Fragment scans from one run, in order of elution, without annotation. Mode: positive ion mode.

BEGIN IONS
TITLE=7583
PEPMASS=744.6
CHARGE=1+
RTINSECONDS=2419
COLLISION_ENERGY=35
603.4 100
END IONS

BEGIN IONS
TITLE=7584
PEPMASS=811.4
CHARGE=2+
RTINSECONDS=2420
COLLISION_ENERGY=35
736.5 100
680.4 45
679.8 35
722.8 24
666.0 24
737.4 21
1164.4 21
788.1 20
1165.4 14
1221.5 11
1065.4 11
793.1 10
1222.5 9
1066.4 6
994.4 5
1166.6 5
728.4 5
727.6 5
666.9 5
1223.5 4
308.3 4
789.0 3
995.5 3
671.5 3
625.4 3
794.1 3
439.1 3
780.3 2
456.2 2
681.4 2
1067.4 2
538.3 2
533.8 2
1358.5 2
509.2 1
421.3 1
END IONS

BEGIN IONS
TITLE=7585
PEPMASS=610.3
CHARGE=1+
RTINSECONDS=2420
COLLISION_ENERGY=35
448.2 100
397.2 97
398.2 24
577.2 23
449.2 22
195.1 17
365.2 16
436.1 12
368.1 11
578.3 10
236.2 9
366.3 5
174.1 4
592.3 3
224.1 3
434.2 3
591.3 3
196.2 2
437.2 2
192.1 2
413.3 2
336.2 2
348.3 2
369.3 2
404.2 2
380.3 2
560.2 1
333.2 1
337.3 1
237.3 1
354.2 1
END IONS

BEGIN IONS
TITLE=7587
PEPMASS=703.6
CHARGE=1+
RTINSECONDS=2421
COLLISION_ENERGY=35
685.4 100
578.5 52
626.3 9
560.6 4
564.6 3
END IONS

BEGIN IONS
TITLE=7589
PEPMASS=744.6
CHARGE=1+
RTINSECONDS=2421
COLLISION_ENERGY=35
603.4 100
END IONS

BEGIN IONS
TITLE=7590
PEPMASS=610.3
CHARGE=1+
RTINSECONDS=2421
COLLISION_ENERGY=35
448.2 100
397.2 99
577.2 24
449.3 24
398.3 21
195.2 19
365.2 14
436.1 14
368.2 12
578.3 9
236.2 8
366.2 4
437.2 3
174.2 3
224.1 3
336.2 3
592.2 3
434.2 3
369.2 2
192.2 2
413.2 2
404.2 2
348.3 2
196.2 2
380.2 2
591.3 2
337.2 2
354.4 1
353.3 1
560.1 1
204.1 1
242.1 1
END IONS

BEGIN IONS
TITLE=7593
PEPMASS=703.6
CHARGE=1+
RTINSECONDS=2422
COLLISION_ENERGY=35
685.3 100
578.5 46
626.3 4
520.6 4
560.4 4
502.4 1
605.4 1
561.2 1
336.8 1
END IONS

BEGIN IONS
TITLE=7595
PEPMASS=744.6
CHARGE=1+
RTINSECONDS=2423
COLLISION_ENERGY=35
603.4 100
END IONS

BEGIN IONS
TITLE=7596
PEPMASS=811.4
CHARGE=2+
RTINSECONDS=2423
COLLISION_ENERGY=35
680.0 100
737.0 94
736.2 71
666.1 35
722.5 31
1164.5 24
788.1 22
1165.5 20
1221.5 18
681.0 16
1065.4 14
1222.4 13
1066.5 8
793.1 7
793.9 7
728.1 7
1166.5 6
666.9 5
994.4 5
308.2 5
723.4 5
789.0 5
1223.6 5
439.2 4
625.4 4
995.4 4
727.3 4
538.3 3
671.5 3
1163.9 3
456.1 3
421.2 3
533.4 3
1136.5 3
780.3 3
1181.5 2
END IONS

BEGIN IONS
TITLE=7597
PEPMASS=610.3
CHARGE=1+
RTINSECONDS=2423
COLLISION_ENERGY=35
448.2 100
397.2 94
449.3 25
398.2 23
577.2 23
195.1 18
365.2 14
436.1 12
368.1 11
236.1 10
578.2 10
366.3 5
174.1 4
592.3 3
434.2 3
224.2 3
336.2 3
369.2 2
591.3 2
437.2 2
192.1 2
380.1 2
348.2 2
404.2 2
354.3 2
413.3 1
288.2 1
337.2 1
593.3 1
353.0 1
242.2 1
196.2 1
END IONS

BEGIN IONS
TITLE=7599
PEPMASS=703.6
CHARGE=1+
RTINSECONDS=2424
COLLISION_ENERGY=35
685.3 100
578.5 84
564.3 12
626.3 4
585.5 3
340.9 3
520.7 3
560.4 2
589.6 2
634.8 2
502.5 2
208.3 1
END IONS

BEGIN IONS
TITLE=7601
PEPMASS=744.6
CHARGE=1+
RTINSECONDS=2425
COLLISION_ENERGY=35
603.4 100
END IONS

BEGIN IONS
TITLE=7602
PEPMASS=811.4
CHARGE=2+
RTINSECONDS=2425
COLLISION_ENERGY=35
736.6 100
680.1 67
666.1 21
737.4 21
1164.5 20
722.7 18
788.1 16
1165.5 14
680.8 12
1222.5 11
1221.5 10
1065.4 9
1066.4 8
728.0 8
681.5 5
793.1 5
995.5 5
667.0 5
1166.5 5
723.6 5
994.3 4
671.2 4
794.0 4
1223.4 3
788.9 3
308.2 3
538.3 3
1359.7 2
439.1 2
456.1 2
625.3 2
780.1 2
714.5 2
251.3 1
609.4 1
421.2 1
END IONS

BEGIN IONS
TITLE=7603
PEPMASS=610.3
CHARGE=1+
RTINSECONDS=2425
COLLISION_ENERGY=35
397.2 100
448.2 97
577.2 24
398.2 24
449.3 22
195.1 17
365.2 13
436.1 13
368.1 13
236.1 9
578.3 9
366.3 5
174.2 3
224.3 3
591.3 3
434.2 3
404.3 3
592.3 3
437.2 2
192.2 2
237.2 2
369.2 2
413.1 2
196.1 2
336.3 2
337.3 2
380.2 2
348.3 2
334.2 2
353.1 1
242.2 1
354.3 1
580.3 1
215.2 1
END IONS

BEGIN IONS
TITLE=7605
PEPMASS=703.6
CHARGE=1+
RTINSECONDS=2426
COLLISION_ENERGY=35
685.3 100
578.5 42
626.2 7
560.4 3
502.7 1
409.8 1
208.3 1
END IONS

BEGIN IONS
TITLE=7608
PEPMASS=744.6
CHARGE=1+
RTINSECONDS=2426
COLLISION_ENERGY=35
603.4 100
END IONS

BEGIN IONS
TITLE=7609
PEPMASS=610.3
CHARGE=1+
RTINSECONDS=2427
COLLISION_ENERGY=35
448.2 100
397.2 90
398.3 25
577.2 25
449.2 23
195.1 19
365.2 14
368.1 13
436.2 12
236.2 9
578.3 7
366.2 6
174.2 3
592.3 3
336.1 3
591.2 3
434.3 3
369.2 3
437.1 2
224.3 2
413.3 2
192.2 2
348.3 2
380.3 2
196.1 2
404.2 2
237.3 1
337.3 1
334.3 1
560.1 1
322.1 1
435.2 1
END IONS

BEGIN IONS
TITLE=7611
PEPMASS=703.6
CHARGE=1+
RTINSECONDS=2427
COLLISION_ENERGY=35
685.4 100
578.4 63
626.3 11
560.3 7
579.0 5
529.2 2
502.7 1
207.9 1
564.2 1
END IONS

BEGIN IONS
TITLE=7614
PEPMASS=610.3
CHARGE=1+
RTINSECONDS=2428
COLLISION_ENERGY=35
448.2 100
397.1 98
449.2 22
577.2 21
398.2 21
195.1 16
365.2 16
436.1 15
368.2 10
236.2 9
578.3 8
366.2 5
224.2 4
592.2 3
174.1 3
348.2 3
434.2 3
437.2 3
369.2 2
591.3 2
196.1 2
337.1 2
413.2 2
215.2 1
336.2 1
580.3 1
333.2 1
354.4 1
560.2 1
404.2 1
353.3 1
192.2 1
380.3 1
322.2 1
237.1 1
END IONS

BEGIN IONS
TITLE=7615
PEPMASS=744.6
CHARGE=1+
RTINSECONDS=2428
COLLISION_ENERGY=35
603.4 100
END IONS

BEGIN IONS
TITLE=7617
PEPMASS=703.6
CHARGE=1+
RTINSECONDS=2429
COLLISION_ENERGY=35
685.3 100
578.5 40
626.3 9
564.5 4
560.1 4
560.8 4
502.3 3
520.4 1
END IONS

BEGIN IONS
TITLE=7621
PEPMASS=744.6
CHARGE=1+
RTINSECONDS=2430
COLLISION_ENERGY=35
603.4 100
END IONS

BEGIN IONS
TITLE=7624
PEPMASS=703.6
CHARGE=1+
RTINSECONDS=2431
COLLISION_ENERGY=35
685.4 100
578.6 37
626.4 8
560.6 3
577.9 1
502.8 1
END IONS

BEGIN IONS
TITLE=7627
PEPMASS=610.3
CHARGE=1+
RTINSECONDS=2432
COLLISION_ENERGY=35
448.1 100
397.2 95
398.3 28
449.2 24
577.2 23
195.1 20
365.2 16
368.2 12
436.1 12
578.2 11
236.1 10
366.3 5
174.1 4
434.2 4
196.2 3
224.2 3
592.2 3
336.2 3
369.3 2
437.1 2
591.2 2
192.2 2
413.3 2
560.3 2
348.2 2
337.3 2
380.3 2
242.3 2
215.1 1
435.4 1
404.2 1
204.1 1
354.1 1
END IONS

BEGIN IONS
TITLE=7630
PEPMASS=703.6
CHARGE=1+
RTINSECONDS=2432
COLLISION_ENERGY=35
685.4 100
578.6 45
560.4 7
626.1 6
520.3 3
502.7 2
577.8 2
626.8 1
END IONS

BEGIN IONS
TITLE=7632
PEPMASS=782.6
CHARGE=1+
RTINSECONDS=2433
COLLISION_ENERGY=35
641.4 100
502.3 12
504.5 11
723.4 9
355.4 7
522.2 6
500.4 5
627.0 4
620.3 4
380.2 4
722.3 4
393.3 4
699.5 4
518.3 2
579.6 2
583.3 2
738.8 2
520.4 2
331.3 2
599.5 1
577.6 1
END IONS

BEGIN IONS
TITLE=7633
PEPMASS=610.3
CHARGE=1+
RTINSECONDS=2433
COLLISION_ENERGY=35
448.2 100
397.2 98
398.3 25
449.2 22
577.2 22
195.1 18
436.1 14
365.2 14
368.1 11
236.2 9
578.2 9
366.2 5
174.1 3
369.3 3
591.3 3
348.2 3
224.2 3
437.2 2
192.2 2
404.2 2
413.2 2
434.3 2
336.3 2
592.3 2
337.2 2
380.3 2
196.2 1
322.2 1
579.5 1
333.2 1
354.2 1
237.2 1
593.2 1
END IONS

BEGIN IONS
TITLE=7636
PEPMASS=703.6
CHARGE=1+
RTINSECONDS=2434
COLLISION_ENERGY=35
685.4 100
578.5 42
626.3 9
560.5 3
364.5 3
564.4 2
520.6 1
502.5 1
643.1 1
END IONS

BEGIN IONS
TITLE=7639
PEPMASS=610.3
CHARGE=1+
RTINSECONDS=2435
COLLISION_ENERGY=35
448.2 100
397.2 97
398.2 26
449.2 22
577.2 21
195.1 18
365.2 15
436.1 14
368.2 10
236.1 9
578.3 7
366.2 4
592.3 3
174.2 3
434.2 3
437.3 3
348.2 3
369.3 2
224.2 2
413.2 2
192.2 2
336.3 2
591.3 2
380.3 2
322.2 1
337.2 1
404.2 1
560.2 1
579.7 1
334.3 1
END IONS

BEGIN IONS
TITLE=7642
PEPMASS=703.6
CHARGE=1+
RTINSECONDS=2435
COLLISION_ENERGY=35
685.4 100
578.5 47
626.4 11
560.5 3
646.2 2
520.6 2
478.1 1
502.1 1
END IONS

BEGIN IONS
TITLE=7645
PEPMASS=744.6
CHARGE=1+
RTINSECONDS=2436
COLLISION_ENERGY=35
603.4 100
END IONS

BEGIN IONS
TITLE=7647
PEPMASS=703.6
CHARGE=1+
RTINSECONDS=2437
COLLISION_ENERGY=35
685.4 100
578.5 50
626.2 14
560.5 5
562.6 2
502.4 2
520.3 1
478.4 1
525.0 1
END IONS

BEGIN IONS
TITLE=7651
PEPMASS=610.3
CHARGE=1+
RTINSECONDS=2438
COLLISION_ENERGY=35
448.2 100
397.2 92
398.2 27
449.2 26
577.2 22
195.1 18
436.1 12
365.2 12
236.2 11
368.2 11
578.3 10
366.3 5
592.3 3
224.2 3
434.3 3
174.1 2
437.2 2
192.2 2
336.2 2
348.1 2
369.3 2
591.2 2
404.3 2
413.2 2
196.2 1
337.4 1
560.2 1
334.2 1
380.3 1
322.3 1
349.2 1
204.3 1
367.4 1
END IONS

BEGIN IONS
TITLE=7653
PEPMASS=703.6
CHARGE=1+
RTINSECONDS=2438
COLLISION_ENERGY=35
685.3 100
578.6 59
502.5 9
626.4 8
560.6 5
578.0 3
520.3 3
672.3 2
657.5 1
END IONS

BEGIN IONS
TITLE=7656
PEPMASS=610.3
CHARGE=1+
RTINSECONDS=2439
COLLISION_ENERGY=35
448.2 100
397.2 97
398.3 24
577.2 23
449.2 20
195.1 19
365.2 14
436.2 12
368.1 12
578.2 10
236.1 10
366.3 5
592.2 4
437.2 3
174.2 3
336.2 3
369.1 3
434.1 3
591.2 3
348.2 2
224.2 2
413.3 2
192.2 2
380.2 2
337.2 2
560.3 2
435.5 1
353.2 1
237.3 1
333.3 1
404.3 1
580.1 1
END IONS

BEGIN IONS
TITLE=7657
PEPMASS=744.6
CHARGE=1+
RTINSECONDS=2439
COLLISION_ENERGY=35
603.4 100
END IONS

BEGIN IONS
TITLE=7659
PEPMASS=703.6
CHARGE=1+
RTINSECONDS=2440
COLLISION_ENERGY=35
685.4 100
578.4 36
626.4 16
560.4 6
684.7 6
391.5 2
END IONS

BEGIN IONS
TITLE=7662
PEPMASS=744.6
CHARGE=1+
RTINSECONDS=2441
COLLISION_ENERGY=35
603.4 100
END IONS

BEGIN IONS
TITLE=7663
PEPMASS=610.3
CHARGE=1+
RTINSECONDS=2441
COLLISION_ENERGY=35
397.2 100
448.2 97
577.2 26
398.2 22
449.2 19
195.1 17
365.2 14
436.1 13
368.1 12
236.2 9
578.2 9
366.3 5
592.2 4
224.2 3
174.2 3
437.2 3
369.2 3
434.2 2
591.2 2
336.2 2
348.2 2
337.3 2
192.2 2
196.2 2
404.2 2
413.1 2
560.2 2
380.3 2
593.2 1
322.4 1
204.1 1
END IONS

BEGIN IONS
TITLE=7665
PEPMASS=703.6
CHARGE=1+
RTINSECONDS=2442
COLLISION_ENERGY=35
685.5 100
578.5 59
684.8 16
626.4 5
564.4 4
560.6 2
374.1 2
391.4 1
520.4 1
END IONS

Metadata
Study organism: Spinacia oleracea
MS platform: LTQ-FT (Thermo Fisher Scientific)
Run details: cultivar: Wasesaradaakari; tissue: leaf; treatment: normal film; organism: Spinacia oleracea
